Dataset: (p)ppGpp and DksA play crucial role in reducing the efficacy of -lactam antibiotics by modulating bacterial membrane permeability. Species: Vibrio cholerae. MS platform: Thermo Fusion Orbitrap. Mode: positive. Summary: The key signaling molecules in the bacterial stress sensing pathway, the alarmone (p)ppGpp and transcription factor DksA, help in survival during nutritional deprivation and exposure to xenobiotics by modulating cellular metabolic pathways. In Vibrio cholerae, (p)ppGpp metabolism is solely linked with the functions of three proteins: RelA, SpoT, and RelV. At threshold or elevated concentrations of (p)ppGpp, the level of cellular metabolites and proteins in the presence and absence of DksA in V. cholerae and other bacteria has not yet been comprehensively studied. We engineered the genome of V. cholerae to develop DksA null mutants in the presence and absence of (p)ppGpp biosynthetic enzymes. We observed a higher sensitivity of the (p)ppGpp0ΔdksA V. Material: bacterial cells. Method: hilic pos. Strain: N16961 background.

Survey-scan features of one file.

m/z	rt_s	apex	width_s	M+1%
868.5228	250	7.4e3	28	-
286.1762	250	7.3e3	28	-
141.9128	250	7.3e3	48	-
270.8756	250	6.9e3	11	-
292.8576	250	6.8e3	7	-
107.0704	250	6.5e3	35	-
322.7140	252	2.5e4	51	-
257.0744	252	2.3e4	21	-
289.7771	252	2.2e4	57	-
355.9813	252	1.8e4	23	-
262.9484	252	1.6e4	7	-
306.8341	252	1.6e4	14	-
347.7357	252	1.5e4	51	-
284.0468	252	1.5e4	23	-
885.4574	252	9.9e3	30	-
380.7668	252	9.3e3	9	-
260.0878	252	8.9e3	21	-
364.7928	252	8.5e3	20	-
901.4313	252	7.4e3	37	-
884.4967	252	7.3e3	27	-
252.9043	252	7.1e3	9	-
348.9784	252	6.5e3	18	-
353.2224	253	2.9e4	157	-
460.2695	253	1.5e4	12	-
480.2805	253	9.2e3	134	-
345.2133	253	9.1e3	14	-
439.6398	253	9.1e3	50	-
456.6025	253	8.1e3	46	-
266.7531	253	8.1e3	48	-
264.2534	253	7.5e3	44	-
112.0758	253	7.5e3	165	-
887.4547	253	7.4e3	32	-
847.5931	253	6.8e3	20	-
188.1281	253	6.0e3	25	-
328.8995	253	5.8e3	28	-
453.1675	255	7.3e4	12	30
260.7609	255	7.0e4	55	-
376.2595	255	1.5e4	30	-
98.9190	255	1.1e4	60	-
215.8445	255	1.1e4	51	-
113.0540	255	1.1e4	21	-
280.0331	255	9.5e3	21	-
273.8031	255	9.3e3	46	-
434.3127	255	8.7e3	11	-
800.7789	255	8.1e3	34	-
108.0809	255	7.2e3	101	-
366.7902	255	6.9e3	11	-
359.2291	255	6.5e3	12	-
96.9219	257	3.1e4	59	-
266.0748	257	2.2e4	25	-
239.1060	257	1.5e4	20	-
269.0993	257	1.1e4	75	-
738.5280	257	9.9e3	46	-
302.1460	257	9.4e3	20	-
758.2218	257	8.7e3	179	-
349.7331	257	7.1e3	50	-
505.8440	257	7.0e3	20	-
277.0619	257	6.4e3	9	-
678.4002	257	6.2e3	30	-
101.0962	257	6.1e3	27	-
336.6907	259	7.0e4	55	-
264.7554	259	3.5e4	53	-
484.5559	259	2.6e4	44	-
472.5765	259	1.9e4	48	-
466.5847	259	1.4e4	46	-
546.5091	259	1.4e4	43	-
421.6684	259	1.2e4	48	-
431.9112	259	9.2e3	21	-
172.8514	259	8.7e3	55	-
333.1769	259	7.3e3	9	-
540.5174	259	6.5e3	25	-
708.3508	259	6.1e3	25	-
190.8233	259	5.8e3	20	-
334.6934	260	4.7e4	53	-
244.7869	260	3.2e4	55	-
468.5819	260	3.1e4	44	-
116.8910	260	2.3e4	57	-
536.1655	260	1.7e4	258	-
148.0969	260	8.4e3	9	-
416.6156	260	7.4e3	18	-
587.5049	260	6.7e3	32	-
176.8753	260	6.5e3	27	-
175.0017	262	6.8e4	7	-
817.7138	262	1.3e4	37	-
326.1096	262	1.2e4	25	-
314.0638	262	1.2e4	18	-
188.0683	262	1.1e4	7	-
775.8553	262	9.8e3	37	-
692.3769	262	8.9e3	35	-
490.5481	262	8.6e3	37	-
298.0969	262	8.1e3	64	-
530.5352	262	6.6e3	39	-
889.4518	262	6.4e3	23	-
779.8495	262	6.3e3	16	-
251.9811	262	5.7e3	27	-
618.4443	264	1.4e4	27	-
263.1391	264	1.3e4	12	-
558.4884	264	1.2e4	43	-
620.4416	264	1.1e4	30	-
197.8733	264	8.3e3	43	-
694.3743	264	7.9e3	39	-
302.7456	264	7.8e3	41	-
674.3720	264	7.6e3	16	-
409.2717	264	7.4e3	80	-
493.6037	264	6.7e3	30	-
696.3717	264	5.7e3	27	-
412.6206	266	3.0e4	48	-
318.7195	266	3.0e4	50	-
486.5532	266	2.8e4	43	-
402.2124	266	2.8e4	12	-
188.8252	266	2.2e4	55	-
315.9307	266	1.6e4	30	-
721.5069	266	1.4e4	34	-
468.0086	266	1.3e4	21	-
398.6439	266	1.3e4	44	-
109.0761	266	1.3e4	243	-
634.4181	266	1.1e4	27	-
636.4157	266	9.7e3	43	-
511.5749	266	9.6e3	46	-
158.0812	266	8.4e3	11	-
452.3219	266	8.3e3	188	-
94.9297	266	7.1e3	59	-
602.4707	266	7.1e3	39	-
622.4390	266	6.8e3	21	-
569.5336	266	6.4e3	39	-
356.3524	266	6.4e3	50	-
548.5066	266	5.9e3	37	-
600.4729	266	5.9e3	30	-
178.1339	267	1.6e4	14	-
414.6180	267	1.5e4	50	-
616.4471	267	1.0e4	37	-
324.7115	267	9.6e3	51	-
290.2690	267	9.1e3	82	-
526.5406	267	9.1e3	50	-
543.8040	267	8.5e3	20	-
701.4096	267	7.3e3	27	-
632.4211	267	6.7e3	32	-
544.5117	269	1.7e4	43	-
560.4858	269	1.6e4	41	-
542.5145	269	1.5e4	44	-
189.1234	269	1.4e4	23	-
469.8715	269	9.5e3	18	-
513.5723	269	9.4e3	44	-
474.5740	269	7.3e3	50	-
611.1847	269	7.3e3	69	-
604.4679	269	6.8e3	32	-
219.0765	269	6.5e3	21	-
705.6460	269	6.3e3	16	-
676.4030	269	6.2e3	14	-
564.4805	269	6.1e3	34	-
689.4947	269	6.1e3	23	-
407.9183	271	4.8e4	21	-
615.7392	271	1.3e4	18	-
246.1271	271	1.1e4	32	-
419.6711	271	9.6e3	48	-
562.4830	271	9.5e3	48	-
375.8866	271	8.8e3	20	-
434.9374	271	8.0e3	18	-
196.9524	271	6.5e3	28	-
470.5792	273	3.3e4	50	-
320.0089	273	1.4e4	20	-
118.0652	273	1.4e4	43	-
541.8067	273	1.2e4	20	-
528.5378	273	1.0e4	37	-
133.0990	273	8.4e3	39	-
541.9414	273	7.9e3	21	-
361.0047	273	7.1e3	14	-
98.0601	273	6.2e3	92	-
411.9132	275	1.1e4	20	-
617.7367	275	1.1e4	18	-
373.8893	275	9.3e3	30	-
123.0917	275	8.5e3	161	-
258.0375	275	8.1e3	18	-
508.8700	275	6.3e3	12	-
510.8674	275	6.1e3	9	-
241.9980	276	4.0e4	30	-
409.9156	276	3.9e4	21	-
483.8481	276	2.9e4	20	-
467.8742	276	1.9e4	20	-
465.8770	276	1.8e4	20	-
138.0550	276	1.7e4	23	-
485.8455	276	1.6e4	20	-
364.0654	276	1.5e4	21	-
224.0778	276	1.5e4	27	-
226.0241	276	1.3e4	30	-
134.1062	276	1.0e4	37	-
299.9567	276	1.0e4	32	-
555.7834	276	1.0e4	16	-
539.8095	276	9.4e3	16	-
317.9281	276	8.2e3	27	-
218.1540	276	7.5e3	91	-
722.5096	276	7.0e3	32	-
167.0833	276	6.1e3	27	-
451.9002	276	6.0e3	16	-
244.0792	278	8.3e4	21	9
333.9857	278	6.3e4	21	12
222.0972	278	6.3e4	25	-
318.0118	278	3.7e4	21	-
180.1019	278	3.6e4	27	-
297.0582	278	3.2e4	179	-
103.0544	278	2.7e4	28	-
481.8509	278	2.6e4	20	-
391.9443	278	2.2e4	21	-
186.0761	278	2.1e4	23	-
374.2286	278	1.6e4	14	-
557.7807	278	1.6e4	20	-
393.9416	278	1.5e4	20	-
378.1022	278	1.4e4	23	-
157.0761	278	1.4e4	28	-
631.7134	278	1.2e4	18	-
633.7105	278	1.2e4	18	-
559.7780	278	1.2e4	16	-
149.0598	278	1.2e4	32	-
131.0492	278	8.5e3	28	-
691.6693	278	8.0e3	12	-
707.6433	278	7.2e3	16	-
839.2889	278	7.0e3	45	-
553.3691	278	6.5e3	50	-
465.1693	278	6.4e3	7	-
168.0655	278	6.0e3	14	-
208.0137	280	4.1e4	25	-
219.1340	280	2.3e4	20	-
290.1710	280	1.3e4	11	-
192.0397	280	1.2e4	28	-
417.2346	280	8.5e3	27	-
279.1340	280	8.1e3	11	-
269.1608	280	6.0e3	23	-
188.0706	282	4.6e4	28	14
581.1008	282	1.1e4	14	-
346.1974	282	9.4e3	27	-
691.0100	282	8.8e3	9	-
218.0924	282	8.0e3	21	-
605.8061	282	6.7e3	11	-
693.7149	282	6.5e3	7	-
136.1121	283	7.2e4	11	-
460.9623	283	1.7e4	18	-
360.9948	283	1.4e4	9	-
617.0772	283	1.1e4	7	-
565.1268	283	7.6e3	23	-
407.0326	283	7.5e3	23	-
286.1763	283	7.1e3	14	-
285.0830	285	7.0e4	9	-
397.9849	285	6.3e4	25	-
153.0407	285	6.2e4	20	-
323.0389	285	5.6e4	11	12
284.1574	285	1.1e4	7	-
900.1692	285	7.5e3	16	-
210.0118	285	6.5e3	20	-
330.1045	285	5.9e3	16	-
269.0880	287	7.4e4	7	-
162.0761	287	5.3e4	11	-
159.0917	287	4.8e4	25	11
320.0393	287	4.0e4	21	-
325.0564	287	2.6e4	25	-
739.0349	287	2.4e4	21	-
158.0839	287	2.1e4	12	-
754.0152	287	1.5e4	20	-
144.0656	287	1.4e4	12	-
285.3760	287	1.4e4	16	-
282.8309	287	1.4e4	16	-
276.1080	287	1.3e4	9	-
116.0529	287	1.3e4	126	-
314.0732	287	1.2e4	18	-
358.0994	287	1.0e4	18	-
289.1254	287	9.1e3	18	-
706.0979	287	8.1e3	18	-
332.0837	287	7.5e3	14	-
148.0605	287	7.1e3	18	-
336.0343	287	5.7e3	16	-
643.1023	289	9.9e4	21	23
288.0938	289	3.4e4	21	-
316.0888	289	2.6e4	20	-
198.0873	289	2.3e4	11	-
812.9674	289	1.6e4	21	-
757.0058	289	1.6e4	20	-
756.0123	289	1.3e4	20	-
130.0652	289	1.2e4	14	-
281.0997	289	8.8e3	18	-
681.0587	289	7.2e3	16	-
189.0524	289	6.0e3	57	-
780.0304	289	5.9e3	18	-
282.0834	291	6.7e4	21	11
607.1441	291	3.8e4	18	-
663.1053	291	2.4e4	20	-
298.0782	291	2.3e4	20	-
828.9415	291	2.2e4	23	-
314.0639	291	1.7e4	12	-
338.0499	291	1.7e4	21	-
284.1591	291	1.5e4	13	-
313.0893	291	1.4e4	21	-
946.1972	291	1.3e4	14	-
334.0994	291	9.5e3	20	-
102.0663	291	7.8e3	16	-
741.0330	291	7.4e3	16	-
334.1761	291	7.3e3	11	-
721.0641	291	6.9e3	13	-
152.0800	291	6.6e3	16	-
300.1179	291	6.3e3	16	-
948.1948	291	5.7e3	14	-
323.0521	292	5.3e4	23	-
184.0466	292	2.7e4	21	-
156.0517	292	2.2e4	21	-
284.0422	292	1.6e4	18	-
566.1830	292	1.4e4	16	-
331.0998	292	1.3e4	20	-
964.1685	292	1.3e4	16	-
259.0747	292	1.2e4	11	-
963.1743	292	9.2e3	11	-
110.0350	292	7.8e3	16	-
328.1365	292	6.0e3	16	-
517.1432	294	4.4e4	11	19
299.1100	294	1.9e4	20	-
135.0302	294	1.8e4	18	-
645.0998	294	1.4e4	20	-
151.0489	294	1.1e4	16	-
321.0471	294	9.3e3	18	-
283.8191	294	8.4e3	18	-
304.0889	294	7.4e3	18	-
337.0658	294	6.3e3	18	-
300.0939	296	7.4e4	21	13
283.0912	296	6.2e4	20	-
479.1872	296	5.0e4	11	24
153.0538	296	4.4e4	21	-
183.0626	296	3.9e4	21	-
315.1048	296	2.7e4	20	-
332.3312	296	2.2e4	20	-
888.2382	296	2.0e4	18	40
182.1176	296	1.6e4	27	-
850.2824	296	1.6e4	18	-
286.0782	296	1.6e4	20	-
565.1750	296	1.6e4	16	-
246.1448	296	1.3e4	11	-
665.1021	296	1.1e4	18	-
598.1968	296	8.2e3	16	-
608.1476	296	8.1e3	14	-
329.0840	296	8.0e3	14	-
245.0881	296	7.4e3	18	-
583.1856	296	6.1e3	16	-
740.0378	296	6.1e3	13	-
679.0791	298	9.9e4	21	23
589.1726	298	8.9e4	20	23
627.1285	298	5.6e4	20	29
272.0991	298	4.1e4	23	-
962.1713	298	2.8e4	18	-
810.9703	298	1.5e4	20	-
343.1478	298	9.7e3	18	-
270.0832	298	9.2e3	20	-
113.0459	298	8.6e3	18	-
314.1097	298	6.7e3	21	-
177.0870	298	6.4e3	14	-
454.2930	298	6.2e3	9	-
244.1114	300	8.6e4	20	10
753.0116	300	5.6e4	23	-
755.0088	300	4.9e4	21	-
344.0369	300	4.0e4	25	-
737.0378	300	3.9e4	21	-
830.9390	300	1.2e4	21	-
382.0671	300	9.7e3	20	-
829.9443	300	7.6e3	14	-
900.8765	300	7.4e3	20	-
433.9434	301	8.7e4	27	10
380.0135	301	6.5e4	27	11
469.9201	301	2.4e4	29	-
417.9694	301	2.4e4	27	-
826.9440	301	2.1e4	21	-
547.8473	301	2.1e4	9	-
423.0064	301	1.9e4	27	-
453.9461	301	1.9e4	25	-
471.9173	301	1.7e4	29	-
531.8732	301	1.2e4	9	-
902.8743	301	1.0e4	21	-
419.9668	301	1.0e4	23	-
886.9001	301	9.9e3	21	-
904.8713	301	8.9e3	18	-
814.9648	301	8.5e3	20	-
398.9883	301	7.6e3	21	-
888.8974	301	7.3e3	18	-
437.9387	301	7.1e3	23	-
364.0394	301	6.9e3	18	-
473.9149	301	6.4e3	18	-
394.1976	301	5.7e3	7	-
545.8498	303	4.0e4	27	-
543.8527	303	3.3e4	9	-
529.8759	303	3.0e4	9	-
527.8787	303	2.8e4	11	-
203.1391	303	2.0e4	7	-
603.8084	303	1.8e4	11	-
619.7826	303	1.6e4	9	-
677.7413	303	1.5e4	5	-
346.1974	303	1.5e4	9	-
455.9432	303	1.4e4	27	-
617.7852	303	1.2e4	7	-
621.7802	303	1.2e4	25	-
601.8114	303	1.1e4	11	-
507.8759	303	1.1e4	16	-
605.8060	303	1.1e4	9	-
509.8733	303	1.0e4	13	-
679.7386	303	1.0e4	9	-
695.7123	303	9.0e3	7	-
537.1660	303	8.1e3	53	-
